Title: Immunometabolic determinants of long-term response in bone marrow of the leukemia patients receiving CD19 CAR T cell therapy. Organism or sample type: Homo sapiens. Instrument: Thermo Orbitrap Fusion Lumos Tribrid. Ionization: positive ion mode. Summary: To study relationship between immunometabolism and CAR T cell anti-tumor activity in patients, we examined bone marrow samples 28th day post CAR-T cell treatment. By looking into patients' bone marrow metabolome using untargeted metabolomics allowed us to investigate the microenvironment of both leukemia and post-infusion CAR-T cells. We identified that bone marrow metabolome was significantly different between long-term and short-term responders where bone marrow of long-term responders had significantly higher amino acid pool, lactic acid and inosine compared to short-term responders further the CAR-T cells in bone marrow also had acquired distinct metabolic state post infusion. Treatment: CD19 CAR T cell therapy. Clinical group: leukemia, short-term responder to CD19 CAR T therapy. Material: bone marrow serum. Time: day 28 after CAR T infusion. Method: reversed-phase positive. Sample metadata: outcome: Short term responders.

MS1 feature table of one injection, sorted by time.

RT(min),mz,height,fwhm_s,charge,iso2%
13.15,288.1605,3.2e6,7,-,-
13.15,580.2920,3.0e6,7,1,-
13.15,552.7589,2.4e6,6,-,-
13.15,327.5961,1.8e6,5,-,-
13.15,112.9667,1.8e6,4,-,-
13.15,315.0279,1.4e6,8,-,-
13.15,667.9146,1.3e6,5,-,-
13.15,109.5216,1.0e6,7,-,-
13.15,543.7733,1.0e6,5,2,-
13.15,284.9109,9.7e5,5,-,-
13.15,329.0936,9.5e5,5,-,-
13.15,516.3159,8.4e5,3,-,-
13.15,401.7643,8.2e5,6,-,-
13.15,422.7626,7.0e5,5,-,-
13.16,276.6523,3.1e6,8,-,-
13.16,307.1501,2.9e6,9,2,-
13.16,756.5531,2.4e6,13,-,-
13.16,299.1436,1.2e6,4,-,-
13.16,355.0564,9.5e5,6,-,-
13.16,700.1894,7.6e5,6,-,-
13.17,524.2996,5.6e6,6,-,-
13.17,515.3132,3.4e6,6,2,-
13.17,277.1324,1.4e6,8,-,-
13.17,182.9619,1.3e6,13,-,-
13.17,356.0543,1.1e6,6,-,-
13.17,369.1743,8.8e5,6,-,-
13.17,683.2160,8.8e5,5,-,-
13.17,627.2238,8.3e5,5,2,-
13.18,223.9886,5.5e6,19,-,-
13.18,306.6535,2.6e6,7,-,-
13.18,318.1598,1.8e6,6,2,-
13.18,295.6482,1.6e6,8,-,-
13.18,772.4657,1.2e6,4,2,-
13.18,288.6621,1.0e6,6,-,-
13.18,280.1715,9.5e5,6,-,-
13.18,704.5776,9.2e5,10,-,-
13.18,401.2643,9.0e5,7,-,-
13.18,235.1806,8.8e5,8,-,-
13.18,396.2188,8.1e5,5,-,-
13.19,524.3708,5.6e6,12,1,-
13.19,809.5869,1.3e6,11,-,-
13.19,730.5380,1.1e6,9,-,-
13.19,675.5433,1.1e6,8,-,-
13.19,289.1772,1.0e6,8,-,-
13.19,479.3332,9.9e5,7,-,-
13.19,354.1124,8.5e5,3,-,-
13.19,668.4143,8.5e5,4,-,-
13.19,785.5794,7.8e5,4,-,-
13.19,991.6714,3.9e6,7,1,28
13.19,117.9595,3.6e6,4,-,-
13.19,119.0136,3.3e6,10,-,-
13.19,701.5593,3.1e6,14,1,-
13.19,184.0734,2.1e6,8,-,-
13.19,591.2625,1.7e6,7,1,-
13.19,112.9668,1.6e6,26,-,-
13.19,546.3552,8.1e5,7,-,-
13.20,761.5881,2.1e6,15,-,-
13.20,509.3349,1.8e6,11,-,-
13.20,178.9908,1.6e6,16,-,-
13.20,108.0228,7.9e5,5,-,-
13.21,165.9829,5.7e6,28,-,-
13.21,703.5739,2.0e6,15,-,-
13.21,520.3396,1.6e6,12,1,-
13.21,125.9642,9.9e5,4,-,-
13.23,154.9669,1.7e6,27,-,-
13.24,195.9935,3.3e6,23,-,-
13.24,150.9958,7.5e5,21,-,-
13.27,835.9641,9.4e5,7,-,-
13.27,540.3043,7.5e5,10,-,-
13.28,178.2868,1.6e6,6,-,-
13.30,126.9719,3.9e6,20,-,-
13.30,147.0309,2.9e6,16,-,-
13.30,167.9985,1.7e6,26,-,-
13.30,149.9880,1.4e6,23,-,-
13.31,289.6417,1.4e6,12,-,-
13.31,290.1409,1.3e6,10,-,-
13.31,280.6548,1.3e6,10,-,-
13.31,544.3376,1.1e6,7,-,-
13.33,296.1467,2.0e6,13,-,-
13.34,145.0352,3.3e6,40,-,-
13.34,132.0036,2.2e6,19,-,-
13.35,150.0142,1.1e6,16,-,-
13.35,595.2568,7.0e5,8,-,-
13.42,288.6412,3.0e6,12,2,-
13.42,178.2869,7.8e5,3,-,-
13.44,288.1373,8.1e5,11,-,-
13.45,100.5099,4.6e6,16,-,-
13.46,110.5217,7.2e5,17,-,-
13.47,111.9844,2.7e6,8,-,-
13.47,130.9664,2.3e6,7,-,-
13.48,172.9770,4.6e6,42,-,-
13.48,111.9683,2.3e6,8,-,-
13.49,127.9668,7.6e5,50,-,-
13.51,155.9937,7.6e5,26,-,-
13.51,299.9129,1.2e6,16,-,-
13.52,149.9561,1.2e6,24,-,-
13.53,111.9844,3.1e6,9,-,-
13.53,158.0029,2.9e6,81,-,-
13.53,111.9683,2.2e6,6,-,-
13.53,138.9953,1.9e6,19,-,-
13.53,147.9705,1.6e6,14,-,-
13.53,159.9691,1.6e6,20,-,-
13.53,287.8891,1.3e6,14,-,-
13.53,131.9742,1.3e6,24,-,-
13.53,276.8967,1.2e6,19,-,-
13.53,130.0079,1.2e6,18,-,-
13.53,304.8918,1.1e6,17,-,-
13.53,139.9633,1.0e6,18,-,-
13.53,152.9949,9.7e5,20,-,-
13.53,139.9822,9.6e5,5,-,-
13.53,125.9641,8.6e5,33,-,-
13.53,180.9899,7.2e5,17,-,-
13.53,167.9818,6.9e5,49,-,-
13.55,303.8840,1.9e6,26,-,-
13.56,114.9641,8.6e5,25,-,-
13.57,139.9821,1.1e6,2,-,-
13.60,111.9683,1.9e6,3,-,-
13.60,184.9610,8.0e5,49,-,-
13.62,114.9714,1.3e6,14,-,-
13.65,126.1365,7.8e5,54,-,-
13.66,283.9113,9.5e5,21,-,-
13.66,114.9714,1.1e6,2,-,-
13.68,241.8840,4.6e6,23,-,-
13.68,280.9155,7.3e5,21,-,-
13.69,254.9155,7.4e5,21,-,-
13.75,116.9619,9.0e5,7,-,-
13.76,126.9719,2.1e6,18,-,-
13.77,114.9714,1.4e6,11,-,-
13.77,131.9742,9.2e5,29,-,-
13.78,172.9564,1.9e6,4,-,-
13.78,259.8945,7.9e5,22,-,-
13.81,112.0184,1.2e6,4,-,-
13.83,253.9078,1.2e6,13,-,-
13.83,284.9108,1.0e6,19,-,-
13.83,354.8407,9.0e5,12,1,45
13.83,266.9382,8.6e5,15,-,-
13.83,256.8917,8.5e5,14,-,-
13.83,285.9092,7.6e5,21,-,-
13.84,353.8330,2.3e6,6,-,-
13.84,286.8817,1.6e6,11,1,-
13.85,225.9117,7.9e5,15,-,-
13.85,331.8851,7.4e5,17,1,-
13.88,111.9844,2.7e6,42,1,-
13.88,148.9770,8.9e5,23,-,-
13.89,112.0179,9.5e5,8,-,-
13.90,199.9879,3.2e6,53,-,-
13.92,114.9714,1.6e6,11,-,-
13.92,130.0079,1.1e6,25,-,-
13.92,159.9617,8.6e5,60,-,-
13.93,156.9661,2.6e6,68,1,23
13.93,125.9862,1.5e6,8,-,-
13.94,176.9720,1.9e6,60,-,-
13.95,130.9664,4.9e6,69,1,2
13.95,171.9930,3.3e6,57,-,-
13.96,200.9721,1.4e6,94,-,-
13.96,148.9770,9.6e5,4,-,-
13.99,236.9388,2.0e6,91,-,-
13.99,125.9862,1.4e6,3,-,-
13.99,275.8888,7.3e5,21,-,-
14.00,148.9770,1.0e6,13,-,-
14.02,138.9860,8.7e5,12,-,-
14.02,112.0181,7.2e5,4,-,-
14.06,164.9940,1.5e6,72,-,-
14.06,143.0396,1.4e6,82,-,-
14.06,126.9719,1.4e6,21,-,-
14.06,115.9640,1.1e6,17,-,-
14.06,138.9860,1.0e6,2,-,-
14.11,130.0079,1.2e6,10,-,-
14.11,111.9683,7.8e5,7,-,-
14.13,140.9820,1.0e6,12,-,-
14.14,125.9862,1.5e6,12,-,-
14.15,188.9978,7.1e5,65,-,-
14.18,140.9820,1.1e6,3,-,-
14.21,138.9860,1.5e6,11,-,-
14.21,130.0079,1.1e6,5,-,-
14.21,148.9770,8.2e5,7,-,-
14.22,111.9683,6.9e5,6,-,-
14.25,189.9969,7.0e5,68,1,-
14.32,115.9640,9.3e5,18,-,-
14.32,148.9770,8.2e5,17,-,-
14.33,153.9979,1.6e6,67,-,-
14.35,125.9862,1.6e6,13,-,-
14.35,114.9714,1.3e6,6,-,-
14.42,126.9719,8.3e5,3,-,-
14.43,114.9714,1.2e6,21,-,-
14.44,140.9820,1.5e6,16,-,-
14.44,111.9844,1.0e6,9,-,-
14.46,139.9874,1.1e6,6,-,-
14.49,126.9719,7.9e5,5,-,-
14.54,140.9820,1.7e6,9,-,-
14.54,125.9862,1.6e6,6,-,-
14.57,111.9844,8.5e5,20,-,-
14.57,126.9719,7.6e5,12,-,-
14.61,126.1364,7.8e5,4,-,-
14.64,115.9640,7.4e5,6,-,-
14.67,140.9820,1.7e6,5,-,-
14.67,139.9873,9.9e5,4,-,-
14.71,149.9665,1.2e6,64,-,-
14.71,130.0079,1.2e6,10,-,-
14.71,115.9640,7.0e5,11,-,-
14.72,158.0029,2.5e6,17,-,-
14.72,140.9820,1.8e6,7,-,-
14.72,125.9862,1.6e6,14,-,-
14.74,139.9873,1.0e6,4,-,-
14.77,126.1364,7.7e5,9,1,-
14.79,139.9873,9.3e5,4,-,-
14.82,217.9596,1.0e6,37,-,-
14.86,138.9860,2.3e6,38,-,-
14.86,130.0079,1.2e6,5,-,-
14.86,116.9661,1.1e6,18,-,-
14.86,114.9714,1.0e6,10,-,-
14.87,167.9771,3.9e6,63,-,-
14.87,125.9862,1.5e6,3,-,-
14.89,141.9784,2.8e6,42,-,-
14.89,145.0352,8.4e5,4,-,-
14.91,195.1227,2.1e6,66,-,-
14.91,126.1365,1.0e6,9,-,-
14.91,239.1491,7.4e5,59,-,-
14.91,143.0339,7.2e5,11,-,-
